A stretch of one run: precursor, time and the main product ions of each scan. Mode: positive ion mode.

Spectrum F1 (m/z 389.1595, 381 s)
<86.098, 8> <91.054, 15> <167.085, 5> <211.026, 27> <212.023, 9> <213.166, 5> <225.036, 9> <229.034, 33> <232.981, 5> <247.044, 100> <248.040, 8> <249.042, 8> <269.046, 10> <287.053, 53> <288.060, 11> <293.190, 5> <305.067, 19> <306.069, 14> <323.075, 29> <324.080, 14> <330.151, 6> <387.242, 7>

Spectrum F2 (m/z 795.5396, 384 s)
<90.975, 8> <139.986, 7> <158.968, 7> <184.071, 54> <200.949, 11> <217.061, 8> <226.946, 10> <265.265, 10> <417.193, 14> <449.079, 7> <453.211, 9> <495.720, 9> <516.792, 9> <525.981, 7> <533.049, 7> <554.378, 7> <647.498, 8> <652.525, 9> <663.347, 8> <695.502, 7> <714.794, 7> <795.543, 100>

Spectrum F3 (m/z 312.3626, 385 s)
<88.076, 14> <106.971, 4> <109.030, 5> <109.060, 5> <135.114, 6> <144.935, 5> <149.042, 4> <184.889, 4> <228.226, 6> <253.212, 4> <284.302, 3> <286.278, 4> <296.334, 5> <312.363, 100>

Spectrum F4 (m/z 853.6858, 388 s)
<87.101, 8> <146.978, 9> <172.101, 9> <174.952, 8> <184.073, 15> <186.079, 14> <200.948, 11> <204.090, 15> <226.955, 11> <242.943, 8> <267.984, 8> <378.915, 12> <446.899, 10> <523.370, 8> <630.622, 13> <647.618, 10> <670.611, 100> <671.617, 45> <794.525, 10> <794.607, 92> <795.612, 53> <796.613, 24>

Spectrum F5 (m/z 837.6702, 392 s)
<86.097, 13> <146.980, 8> <184.074, 100> <185.077, 27> <186.075, 15> <204.084, 6> <226.948, 18> <252.260, 5> <264.265, 6> <362.929, 12> <430.907, 7> <499.834, 5> <654.612, 20> <655.617, 13> <656.600, 8> <657.600, 9> <769.019, 6> <778.606, 21> <779.612, 13> <780.608, 14> <781.598, 9> <835.670, 5>

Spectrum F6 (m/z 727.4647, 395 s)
<86.098, 8> <124.999, 9> <146.981, 14> <167.114, 4> <184.074, 100> <226.948, 4> <363.219, 5> <455.226, 4> <456.842, 4> <542.486, 9> <543.492, 11> <666.485, 8> <667.478, 7> <725.523, 5> <727.456, 33>

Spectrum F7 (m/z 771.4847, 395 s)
<85.101, 12> <90.978, 30> <158.962, 19> <184.072, 100> <200.951, 13> <226.951, 38> <252.872, 12> <294.861, 15> <339.279, 9> <362.929, 9> <393.399, 10> <430.922, 9> <437.185, 11> <472.261, 9> <492.381, 11> <556.533, 11> <565.552, 21> <566.518, 11> <711.533, 20> <732.188, 9> <767.516, 15> <771.490, 78>

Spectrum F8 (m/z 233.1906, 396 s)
<147.093, 4> <149.098, 12> <160.090, 9> <161.097, 17> <189.128, 11> <201.127, 14> <202.132, 9> <203.139, 10> <217.155, 52> <218.162, 6> <225.865, 6> <233.192, 100>

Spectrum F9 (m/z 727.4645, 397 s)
<86.100, 4> <146.983, 12> <184.074, 100> <204.098, 5> <252.871, 6> <284.814, 4> <321.859, 5> <358.229, 4> <388.869, 6> <441.306, 5> <522.527, 5> <537.488, 4> <542.491, 12> <543.499, 4> <598.228, 5> <666.477, 6> <667.480, 17> <668.487, 10> <713.613, 4> <724.988, 4> <725.557, 5> <727.463, 29>

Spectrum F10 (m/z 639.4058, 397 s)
<132.984, 4> <160.965, 4> <168.929, 4> <184.069, 4> <184.892, 4> <226.946, 4> <242.943, 4> <253.271, 4> <264.264, 17> <265.274, 8> <278.286, 6> <282.285, 5> <291.075, 4> <311.292, 4> <416.827, 4> <437.262, 4> <452.433, 4> <528.403, 4> <574.262, 4> <578.366, 4> <589.632, 4> <639.408, 100>

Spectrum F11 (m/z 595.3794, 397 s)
<109.099, 4> <130.055, 5> <184.889, 16> <205.041, 4> <226.951, 6> <243.121, 6> <252.874, 13> <253.262, 4> <260.907, 5> <284.297, 4> <292.062, 5> <310.287, 5> <320.863, 5> <321.156, 4> <323.163, 4> <346.791, 6> <348.941, 3> <455.238, 4> <509.275, 3> <537.140, 5> <575.501, 4> <595.383, 100>

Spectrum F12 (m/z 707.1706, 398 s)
<184.074, 100> <185.079, 9> <200.951, 6> <226.952, 5> <707.169, 38>

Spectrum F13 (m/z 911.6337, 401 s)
<109.101, 12> <176.141, 14> <195.098, 16> <215.949, 12> <226.949, 13> <248.061, 20> <259.918, 12> <260.934, 12> <305.992, 16> <316.202, 16> <362.931, 12> <483.143, 15> <503.150, 12> <557.877, 15> <582.885, 12> <598.551, 13> <628.572, 12> <670.625, 36> <780.582, 12> <794.606, 16> <853.678, 25> <911.628, 100>

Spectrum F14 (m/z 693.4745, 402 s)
<82.074, 7> <90.975, 6> <107.963, 7> <140.071, 6> <158.964, 9> <184.073, 10> <216.933, 6> <226.954, 19> <296.992, 11> <327.046, 8> <345.236, 8> <352.802, 5> <360.321, 10> <423.228, 7> <430.841, 5> <446.900, 6> <512.707, 6> <674.297, 6> <676.424, 6> <690.620, 7> <691.426, 6> <693.472, 100>

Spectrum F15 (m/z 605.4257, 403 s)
<81.071, 4> <90.976, 7> <128.954, 4> <140.070, 4> <158.963, 11> <200.952, 57> <201.957, 4> <255.139, 4> <263.235, 4> <268.941, 4> <305.206, 4> <309.159, 5> <336.926, 5> <352.834, 4> <363.215, 5> <404.905, 5> <405.915, 4> <495.968, 4> <499.180, 4> <584.654, 5> <602.409, 5> <605.425, 100>

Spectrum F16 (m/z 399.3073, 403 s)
<98.094, 6> <172.075, 4> <184.071, 12> <250.251, 6> <265.274, 11> <275.101, 8> <284.829, 5> <298.263, 4> <380.311, 4> <397.256, 4> <399.307, 100>

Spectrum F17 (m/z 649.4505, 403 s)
<120.078, 8> <123.125, 7> <164.916, 6> <197.043, 6> <216.939, 6> <252.266, 9> <252.878, 12> <264.267, 19> <265.264, 8> <288.902, 6> <304.947, 8> <309.204, 8> <310.311, 6> <312.952, 8> <331.187, 9> <377.243, 12> <415.967, 7> <418.329, 7> <419.340, 6> <434.284, 7> <588.896, 8> <649.447, 100>

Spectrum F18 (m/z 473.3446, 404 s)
<162.910, 2> <200.953, 14> <202.948, 2> <271.105, 3> <277.901, 2> <289.080, 3> <294.307, 2> <327.168, 2> <384.779, 2> <415.292, 1> <417.293, 2> <433.080, 2> <470.033, 1> <470.389, 3> <471.339, 1> <473.346, 100>

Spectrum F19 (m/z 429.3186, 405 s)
<90.977, 73> <95.085, 6> <145.018, 8> <158.966, 24> <176.976, 5> <198.187, 8> <209.091, 6> <224.935, 6> <226.923, 8> <226.951, 50> <244.845, 4> <323.729, 9> <343.219, 4> <359.256, 6> <369.370, 5> <426.358, 4> <427.368, 6> <429.320, 100>

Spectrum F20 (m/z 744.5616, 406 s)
<141.034, 4> <184.074, 100> <186.080, 4> <200.954, 19> <268.941, 4> <270.965, 5> <311.928, 4> <334.923, 6> <336.928, 20> <404.911, 8> <451.136, 5> <472.901, 5> <603.527, 10> <604.239, 5> <604.541, 10> <604.615, 4> <605.552, 9> <682.476, 6> <683.458, 5>

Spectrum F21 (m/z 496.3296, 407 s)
<90.976, 87> <128.951, 8> <158.961, 100> <171.116, 10> <186.153, 10> <206.051, 13> <212.146, 10> <212.234, 7> <221.110, 14> <223.095, 9> <226.877, 10> <226.955, 77> <244.847, 12> <262.910, 9> <344.793, 8> <357.141, 8> <393.012, 9> <448.246, 8> <450.303, 16> <453.260, 7> <493.218, 14> <496.332, 87>

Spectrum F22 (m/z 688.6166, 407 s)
<90.976, 12> <216.918, 10> <226.948, 15> <264.925, 8> <278.942, 8> <282.279, 11> <302.866, 9> <313.023, 11> <350.806, 11> <352.805, 21> <383.251, 12> <432.384, 9> <455.220, 8> <492.992, 7> <503.547, 7> <551.493, 8> <556.894, 11> <656.768, 8> <684.691, 7> <686.427, 10> <686.635, 11> <688.619, 100>

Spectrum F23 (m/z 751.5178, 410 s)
<86.094, 5> <146.980, 4> <184.073, 100> <185.075, 15> <570.521, 8> <688.625, 9> <694.516, 15> <695.522, 7> <751.517, 47>

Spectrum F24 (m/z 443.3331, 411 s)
<114.092, 9> <128.952, 8> <158.966, 10> <159.027, 10> <166.929, 5> <173.014, 5> <227.202, 9> <232.021, 8> <262.822, 9> <263.872, 7> <282.892, 10> <298.971, 9> <317.281, 7> <333.047, 11> <363.207, 5> <375.267, 8> <413.140, 9> <438.153, 5> <441.313, 8> <443.332, 100>

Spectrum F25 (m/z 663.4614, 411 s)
<86.097, 3> <128.956, 3> <158.962, 4> <185.075, 3> <198.222, 4> <226.950, 6> <252.274, 10> <252.877, 6> <264.272, 56> <265.273, 7> <282.277, 10> <283.274, 3> <312.289, 5> <320.861, 4> <384.377, 5> <421.247, 3> <441.161, 3> <560.201, 3> <603.422, 3> <630.647, 3> <661.614, 4> <663.467, 100>

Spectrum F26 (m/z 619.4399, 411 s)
<101.059, 2> <182.185, 2> <264.267, 10> <275.179, 3> <292.921, 5> <326.832, 2> <331.947, 3> <336.933, 2> <352.910, 2> <352.941, 3> <413.992, 2> <415.975, 2> <431.989, 3> <477.995, 3> <538.962, 2> <540.009, 10> <558.014, 3> <583.862, 2> <588.603, 2> <616.455, 2> <617.288, 2> <619.442, 100>

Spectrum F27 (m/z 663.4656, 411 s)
<99.079, 3> <158.966, 7> <184.887, 3> <191.178, 3> <226.947, 11> <252.266, 15> <264.268, 49> <265.280, 4> <282.279, 17> <283.281, 5> <295.057, 4> <312.306, 3> <320.867, 5> <346.786, 3> <400.286, 3> <458.857, 4> <484.720, 3> <496.266, 3> <618.608, 4> <630.599, 5> <630.641, 5> <663.464, 100>

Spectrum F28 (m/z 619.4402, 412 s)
<93.070, 6> <103.990, 6> <123.997, 7> <125.991, 6> <188.979, 5> <200.957, 6> <226.954, 10> <235.206, 6> <242.928, 7> <243.136, 6> <248.985, 6> <264.271, 25> <331.965, 5> <344.783, 6> <455.992, 11> <456.993, 5> <503.317, 7> <540.008, 27> <558.007, 5> <566.860, 6> <617.405, 5> <619.440, 100>

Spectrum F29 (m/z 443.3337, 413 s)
<83.059, 2> <90.980, 3> <126.999, 3> <128.953, 5> <151.036, 3> <167.059, 2> <184.888, 2> <198.955, 3> <201.056, 2> <215.852, 2> <251.124, 2> <263.163, 2> <341.172, 2> <357.185, 2> <357.204, 3> <372.726, 3> <375.214, 3> <375.306, 3> <383.061, 3> <407.301, 2> <440.302, 3> <443.333, 100>

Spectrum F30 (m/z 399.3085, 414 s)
<95.083, 4> <101.060, 4> <128.953, 11> <133.104, 3> <136.119, 3> <166.085, 4> <227.215, 4> <237.123, 5> <249.254, 3> <263.147, 3> <264.264, 2> <284.297, 3> <311.300, 5> <340.250, 3> <355.005, 4> <381.278, 6> <382.190, 3> <396.030, 2> <399.309, 100>

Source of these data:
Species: Cutibacterium acnes
Mass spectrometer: maXis
Material: bacterial culture
Method: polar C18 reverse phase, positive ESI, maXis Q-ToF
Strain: Propionibacterium acnes HL082PA2
Extract: methanol
Time: 72 h anaerobic incubation
Medium: fecal culture medium with bile salts
Title: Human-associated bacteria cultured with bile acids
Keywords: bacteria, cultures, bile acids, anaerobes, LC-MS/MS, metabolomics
